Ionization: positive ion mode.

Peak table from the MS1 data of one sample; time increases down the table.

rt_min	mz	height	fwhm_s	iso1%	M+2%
9.77	114.975	1.4e1	4	-	-
9.78	102.087	8.1e0	5	-	-
9.81	128.953	8.4e1	15	-	-
9.81	957.630	5.9e0	5	-	-
9.82	156.993	1.5e1	5	-	-
9.82	174.959	6.1e0	4	-	-
9.83	113.965	9.4e1	31	-	-
9.83	110.526	1.3e1	5	-	-
9.83	125.972	5.5e0	3	-	-
9.83	391.787	3.0e0	8	-	-
9.84	158.008	6.1e0	5	-	-
9.85	183.084	4.9e1	6	-	-
9.86	115.965	3.4e1	4	-	-
9.86	184.987	3.2e1	7	-	-
9.86	275.211	1.3e1	3	-	-
9.87	111.523	2.4e1	4	-	-
9.87	284.901	7.1e0	4	-	-
9.88	130.970	7.5e1	3	-	-
9.88	100.505	3.0e1	5	-	-
9.88	140.997	2.5e1	4	-	-
9.88	137.985	8.1e0	4	-	-
9.89	112.518	2.0e1	3	-	-
9.89	110.519	6.5e0	4	-	-
9.89	1190.803	5.1e0	5	-	-
9.90	165.990	2.0e1	6	-	-
9.90	125.965	7.6e0	3	-	-
9.92	141.962	9.4e1	4	-	-
9.92	143.959	3.4e1	3	-	-
9.92	145.950	1.8e1	5	-	-
9.92	127.966	9.6e0	4	-	-
9.93	241.889	4.2e1	4	-	-
9.93	130.969	8.1e1	4	-	-
9.93	111.986	3.8e1	2	-	-
9.94	201.008	1.1e1	6	-	-
9.95	183.086	3.6e1	8	-	-
9.95	111.518	2.8e1	9	-	-
9.95	100.958	5.1e0	3	-	-
9.96	113.965	9.4e1	52	-	-
9.96	186.961	7.9e1	11	-	-
9.96	182.984	2.9e1	6	-	-
9.96	119.083	9.1e0	7	-	-
9.97	467.276	1.1e1	5	-	-
9.97	101.071	8.1e0	4	-	-
9.98	117.957	1.6e1	6	-	-
10.00	415.212	9.5e1	8	-	-
10.00	102.504	4.8e0	4	-	-
10.01	262.859	7.1e0	5	-	-
10.04	114.078	1.3e1	4	-	-
10.04	100.509	3.8e1	7	-	-
10.05	101.065	7.3e0	5	-	-
10.05	102.029	5.9e0	5	-	-
10.05	131.970	4.1e0	6	-	-
10.06	186.964	7.6e1	4	-	-
10.06	110.018	5.7e1	46	-	-
10.06	117.953	2.1e1	7	-	-
10.06	1180.580	5.1e0	6	-	-
10.07	184.984	3.2e1	5	-	-
10.07	115.964	3.2e1	8	-	-
10.08	113.016	2.1e1	11	-	-
10.09	111.982	3.3e1	8	-	-
10.09	140.994	2.7e1	5	-	-
10.09	113.012	1.5e1	5	-	-
10.10	347.283	1.2e1	8	-	-
10.11	145.929	1.9e1	5	-	-
10.11	112.964	1.8e1	3	-	-
10.12	130.968	6.8e1	14	-	-
10.12	182.991	3.2e1	4	-	-
10.12	281.140	7.0e0	3	-	-
10.13	109.101	7.7e0	7	-	-
10.14	111.520	3.2e1	13	-	-
10.15	101.503	7.4e0	4	-	-
10.15	254.900	7.1e0	4	-	-
10.16	100.505	3.6e1	13	-	-
10.16	297.244	3.4e1	5	-	-
10.16	569.250	2.5e1	2	-	-
10.16	303.897	2.0e1	4	-	-
10.17	332.292	1.8e1	4	-	-
10.18	367.152	1.1e2	8	-	-
10.18	700.352	9.9e1	5	-	-
10.18	153.983	1.6e1	10	-	-
10.18	841.268	4.1e0	5	-	-
10.19	139.987	4.3e1	4	-	-
10.19	460.265	3.6e1	5	-	-
10.19	111.978	3.1e1	8	-	-
10.19	336.269	1.9e1	5	-	-
10.19	112.955	1.6e1	4	-	-
10.19	101.511	8.0e0	4	-	-
10.20	415.212	1.0e2	4	-	-
10.20	135.119	5.8e1	9	-	-
10.20	498.309	4.4e1	4	-	-
10.20	160.981	7.1e0	6	-	-
10.20	1705.152	5.1e0	4	-	-
10.21	735.262	9.1e0	7	-	-
10.21	1179.622	7.2e0	3	-	-
10.21	446.257	5.3e1	5	-	-
10.22	700.367	1.1e2	6	-	-
10.22	186.965	7.0e1	4	-	-
10.23	186.959	7.6e1	5	-	-
10.24	354.270	9.5e1	7	-	-
10.24	366.150	6.1e1	8	-	-
10.24	390.313	5.0e1	3	-	-
10.24	678.359	1.7e1	7	-	-
10.24	615.337	9.1e0	4	-	-
10.24	107.078	7.1e0	5	-	-
10.25	156.978	1.9e1	4	-	-
10.25	151.098	1.8e1	8	-	-
10.25	153.131	1.0e1	4	-	-
10.26	174.957	6.1e0	5	-	-
10.26	498.315	5.1e1	4	-	-
10.26	191.180	4.6e1	4	-	-
10.27	660.366	5.6e1	9	-	-
10.27	135.116	5.1e1	3	-	-
10.27	256.908	6.1e0	4	-	-
10.28	139.989	4.6e1	6	-	-
10.28	767.298	1.1e1	6	-	-
10.30	169.984	2.7e1	3	-	-
10.31	346.292	1.0e2	9	-	-
10.31	115.968	4.5e1	11	-	-
10.31	297.244	3.3e1	6	-	-
10.31	159.968	1.6e1	4	-	-
10.31	109.515	4.1e0	4	-	-
10.32	381.262	9.9e1	19	-	-
10.32	354.274	7.6e1	2	-	-
10.32	367.644	4.0e1	3	-	-
10.32	113.020	1.4e1	6	-	-
10.32	695.407	7.7e1	7	-	-
10.32	130.971	6.1e1	6	-	-
10.32	569.223	2.7e1	4	-	-
10.32	172.990	9.4e0	5	-	-
10.32	136.128	6.1e0	5	-	-
10.33	141.965	9.1e1	7	-	-
10.33	107.086	7.3e0	3	-	-
10.34	376.314	3.6e1	4	-	-
10.34	701.346	3.6e1	5	-	-
10.34	111.981	3.0e1	16	-	-
10.34	412.205	1.7e1	5	-	-
10.34	813.206	1.4e1	4	-	-
10.34	832.226	1.0e1	5	-	-
10.35	366.146	6.6e1	9	-	-
10.35	1032.546	3.4e1	4	62	-
10.35	145.941	1.9e1	4	-	-
10.35	121.096	7.1e0	4	-	-
10.35	103.954	4.1e0	4	-	-
10.36	186.966	6.8e1	11	-	-
10.36	262.226	2.2e1	7	-	-
10.37	735.244	1.2e1	5	-	-
10.37	110.016	4.1e1	4	-	-
10.37	492.272	3.0e1	5	-	-
10.37	140.964	9.6e0	5	-	-
10.39	113.014	2.3e1	6	-	-
10.40	390.319	6.3e1	4	-	-
10.41	241.890	4.3e1	8	-	-
10.41	368.644	2.4e1	3	-	-
10.41	100.014	1.2e1	6	-	-
10.42	126.982	4.1e0	3	-	-
10.43	366.152	6.5e1	4	-	-
10.43	100.508	4.1e1	13	-	-
10.43	335.258	1.1e2	5	28	-
10.44	521.285	3.6e1	4	-	-
10.44	734.274	1.4e1	3	-	-
10.44	493.251	8.8e0	5	-	-
10.45	368.146	6.4e1	3	-	-
10.45	498.287	3.5e1	3	-	-
10.45	114.967	8.4e0	10	-	-
10.46	381.256	6.6e1	5	-	-
10.46	678.383	1.9e1	6	-	-
10.47	354.269	1.1e2	9	-	-
10.47	705.320	7.1e1	5	-	-
10.47	100.011	1.5e1	6	-	-
10.47	615.313	1.0e1	3	-	-
10.48	165.988	1.4e1	5	-	-
10.48	135.113	1.2e1	2	-	-
10.48	832.209	1.1e1	5	-	-
10.48	732.297	5.4e1	3	-	-
10.48	366.651	2.6e1	4	-	-
10.49	113.015	2.0e1	7	-	-
10.50	153.984	1.3e1	10	-	-
10.50	171.991	1.3e1	6	-	-
10.50	101.068	1.2e1	6	-	-
10.50	129.950	8.1e0	5	-	-
10.50	109.024	5.1e0	5	-	-
10.51	477.282	9.9e1	6	-	-
10.52	115.963	3.2e1	11	-	-
10.52	415.206	1.4e1	5	-	-
10.52	102.087	6.1e0	5	-	-
10.53	182.990	3.1e1	5	-	-
10.54	128.952	6.8e1	5	-	-
10.55	117.955	9.1e0	4	-	-
10.57	139.984	3.7e1	11	-	-
10.58	100.508	4.3e1	9	-	-
10.59	335.256	6.6e1	4	-	-
10.59	695.388	5.0e1	4	-	-
10.59	111.521	2.8e1	7	-	-
10.60	144.990	9.1e0	5	-	-
10.60	138.987	7.6e0	5	-	-
10.60	114.076	5.1e0	5	-	-
10.61	521.281	5.2e1	3	-	-
10.62	110.021	4.6e1	5	-	-
10.62	117.967	1.0e1	3	-	-
10.64	115.968	3.6e1	4	-	-
10.64	126.968	1.2e1	3	-	-
10.65	730.281	1.0e2	7	-	-
10.65	412.213	1.7e1	5	-	-
10.65	515.308	1.6e1	5	-	-
10.65	130.970	7.2e1	6	-	-
10.65	700.359	6.6e1	3	-	-
10.65	163.996	6.1e0	3	-	-
10.66	165.983	1.3e1	5	-	-
10.66	571.217	1.2e1	5	-	-
10.67	370.834	5.3e0	3	-	-
10.68	261.227	3.6e1	5	-	-
10.69	130.966	7.3e1	4	-	-
10.69	169.980	2.2e1	3	-	-
10.69	172.993	9.2e0	6	-	-
10.70	117.957	1.9e1	6	-	-
10.70	128.954	7.9e1	9	-	-
10.70	100.014	1.2e1	7	-	-
10.70	110.517	5.1e0	6	-	-
10.70	727.293	4.1e0	6	-	-
10.71	1048.497	8.1e0	5	-	-
10.71	253.908	7.1e0	5	-	-
10.72	731.289	5.8e1	4	-	-
10.72	154.988	2.7e1	3	-	-
10.72	728.289	1.3e1	6	-	-
10.73	700.354	5.6e1	4	-	-
10.74	412.186	5.9e0	6	-	-
10.75	694.399	1.1e2	6	-	-
10.75	130.970	6.3e1	6	-	-
10.75	595.293	3.4e1	4	-	-
10.75	169.977	2.1e1	4	-	-
10.75	159.971	2.0e1	8	-	-
10.75	367.676	1.4e1	4	-	-
10.75	286.125	1.4e1	4	-	-
10.77	100.510	4.5e1	8	-	-
10.77	1047.535	1.0e1	7	-	-
10.77	117.971	6.5e0	5	-	-
10.78	182.980	3.6e1	7	-	-
10.80	113.967	8.2e1	5	-	-
10.80	111.520	3.6e1	20	-	-
10.81	141.965	9.4e1	7	-	-
10.81	259.894	1.0e1	4	-	-
10.81	519.329	8.7e1	8	-	-
10.81	115.967	3.6e1	6	-	-
10.81	171.154	6.3e0	3	-	-
10.82	112.515	2.1e1	9	-	-
10.82	127.966	7.1e0	3	-	-
10.83	124.957	7.1e0	4	-	-
10.84	148.960	4.1e0	4	-	-
10.84	126.946	3.0e0	5	-	-
10.85	115.964	3.4e1	25	-	-
10.86	111.981	2.7e1	13	-	-
10.86	595.275	2.6e1	5	-	-
10.86	139.029	1.0e1	4	-	-
10.86	139.990	5.7e1	17	-	-
10.86	278.222	5.3e1	9	-	-
10.86	100.506	3.8e1	15	-	-
10.86	114.970	1.2e1	6	-	-
10.87	113.015	2.4e1	7	-	-
10.87	142.988	1.3e1	5	-	-
10.88	143.961	3.4e1	3	-	-
10.88	140.471	4.1e0	4	-	-
10.89	130.967	5.7e1	8	-	-
10.89	145.931	1.7e1	3	-	-
10.90	1017.527	2.9e1	6	-	-
10.90	112.514	1.8e1	3	-	-
10.90	521.277	1.2e1	6	-	-
10.90	131.930	5.1e0	4	-	-
10.92	109.022	6.1e0	5	-	-
10.92	617.292	2.3e1	8	-	-
10.92	358.833	8.1e0	3	-	-
10.94	128.954	7.4e1	9	-	-
10.95	430.902	1.1e1	4	-	-
10.95	495.321	1.0e1	4	-	-
10.95	223.997	9.1e0	3	-	-
10.96	155.976	8.1e0	3	-	-
10.97	171.146	6.1e0	4	-	-
10.97	141.962	9.4e1	7	-	-
10.97	151.975	4.1e0	5	-	-
10.98	186.967	7.6e1	11	-	-
10.98	110.018	5.8e1	23	-	-
10.99	114.969	1.4e1	4	-	-
10.99	570.259	3.0e0	5	-	-
11.01	182.981	3.9e1	4	-	-
11.01	355.284	1.7e1	2	-	-
11.01	127.961	8.1e0	5	-	-
11.03	144.978	1.3e1	4	-	-
11.03	100.508	5.6e1	23	-	-
11.03	101.505	8.1e0	9	-	-
11.05	128.954	7.2e1	27	-	-
11.06	113.965	8.3e1	22	-	-
11.06	480.309	4.5e1	3	-	-
11.06	102.024	7.1e0	6	-	-
11.07	112.957	1.9e1	6	-	-
11.07	432.869	1.0e1	4	-	-
11.08	141.964	8.9e1	9	-	-
11.08	1017.555	1.1e1	5	-	-
11.08	100.010	1.0e1	4	-	-
11.09	130.969	5.0e1	14	-	-
11.09	117.957	2.1e1	6	-	-
11.09	125.978	1.1e1	4	-	-
11.13	452.239	5.8e1	4	-	-
11.13	117.963	2.0e1	4	-	-
11.14	111.519	3.8e1	7	-	-
11.14	548.294	1.0e1	3	-	-
11.14	110.519	8.7e0	8	-	-
11.15	502.338	1.3e1	5	-	-
11.15	101.064	1.0e1	5	-	-
11.16	542.324	7.7e1	5	-	-
11.16	263.236	1.5e1	5	-	-
11.18	619.250	4.6e1	4	-	-
11.18	392.197	1.8e1	6	-	-
11.18	142.992	1.7e1	6	-	-
11.18	289.123	9.2e0	7	-	-
11.18	137.977	7.7e0	3	-	-
11.19	114.972	9.5e0	9	-	-
11.20	620.266	2.6e1	6	-	-
11.22	337.270	9.3e1	5	-	-
11.22	111.522	3.1e1	5	-	-
11.22	113.016	2.0e1	8	-	-
11.24	701.369	3.6e1	5	-	-
11.24	289.141	8.6e0	5	-	-
11.25	732.286	1.7e1	6	-	-
11.25	302.992	7.1e0	3	-	-
11.25	560.170	1.8e1	5	-	-
11.26	487.248	1.1e2	8	-	-
11.26	169.977	2.1e1	8	-	-
11.26	100.011	1.9e1	3	-	-
11.27	335.256	6.3e1	8	-	-
11.27	469.236	5.4e1	5	-	-
11.27	515.320	1.4e1	6	-	-
11.28	130.968	4.2e1	5	-	-
11.28	240.098	3.2e1	4	-	-
11.29	538.295	7.9e1	7	-	-
11.29	558.169	6.7e1	3	-	-
11.30	111.978	2.0e1	7	-	-
11.30	467.134	2.6e1	6	-	-
11.30	469.126	2.2e1	5	-	-
11.31	141.960	6.6e1	5	-	-
11.31	577.177	1.8e1	4	-	-
11.32	115.965	3.1e1	4	-	-
11.32	112.962	1.5e1	3	-	-
11.33	956.527	9.1e0	4	-	-
11.34	532.349	5.5e1	11	-	-
11.35	992.625	1.5e1	4	-	-
11.35	293.214	1.3e1	5	-	-
11.36	460.287	3.1e1	7	-	-
11.36	113.966	6.5e1	18	-	-
11.36	561.166	4.2e1	4	-	-
11.36	983.538	2.8e1	5	-	-
11.36	153.983	1.4e1	5	-	-
11.36	163.984	9.7e0	5	-	-
11.36	267.965	6.1e0	3	-	-
11.37	546.360	6.8e1	5	-	-
11.38	139.988	6.3e1	16	-	-
11.38	101.076	1.2e1	3	-	-
11.39	532.201	1.8e1	5	-	-
11.39	1024.565	1.7e1	6	-	-
11.39	144.989	1.1e1	5	-	-
11.39	176.970	6.1e0	7	-	-
11.41	559.177	5.4e1	6	-	-
11.41	452.229	5.2e1	4	-	-
11.41	288.631	4.0e1	3	-	-
11.41	115.967	3.4e1	12	-	-
11.41	567.202	2.2e1	4	-	-
11.41	453.242	1.6e1	3	-	-
11.41	602.260	2.8e1	5	-	-
11.43	452.241	5.6e1	4	-	-
11.43	543.294	4.2e1	3	-	-
11.43	287.625	3.6e1	4	-	-
11.43	701.366	2.2e1	5	-	-
11.44	523.298	1.1e2	3	-	-
11.45	100.504	4.1e1	5	-	-
11.45	467.112	2.4e1	6	-	-
11.45	544.336	1.8e1	4	-	-
11.45	544.750	1.4e1	6	-	-
11.45	100.014	1.0e1	8	-	-
11.45	137.972	9.1e0	5	-	-
11.46	241.880	3.8e1	9	-	-
11.46	617.239	2.5e1	5	-	-
11.46	565.164	1.0e1	4	-	-
11.46	125.973	8.1e0	6	-	-
11.47	497.310	9.9e1	11	-	-
11.47	533.346	5.4e1	11	28	-
11.47	165.987	2.2e1	6	-	-
11.47	658.133	1.2e1	4	-	-
11.48	580.287	7.1e1	7	-	-
11.48	115.961	2.6e1	4	-	-
11.48	140.999	2.3e1	5	-	-
11.49	538.749	2.0e1	7	-	-
11.49	549.212	1.2e1	4	-	-
11.50	261.224	1.0e2	4	-	-
11.50	112.519	2.5e1	4	-	-
11.50	407.188	1.8e1	4	-	-
11.50	278.621	1.0e1	4	-	-
11.51	527.229	1.1e2	8	32	-
11.51	558.167	7.1e1	6	-	-
11.51	569.231	6.8e1	8	-	-
11.51	480.292	3.8e1	5	-	-
11.52	568.227	6.7e1	5	-	-
11.52	637.199	3.7e1	10	-	-
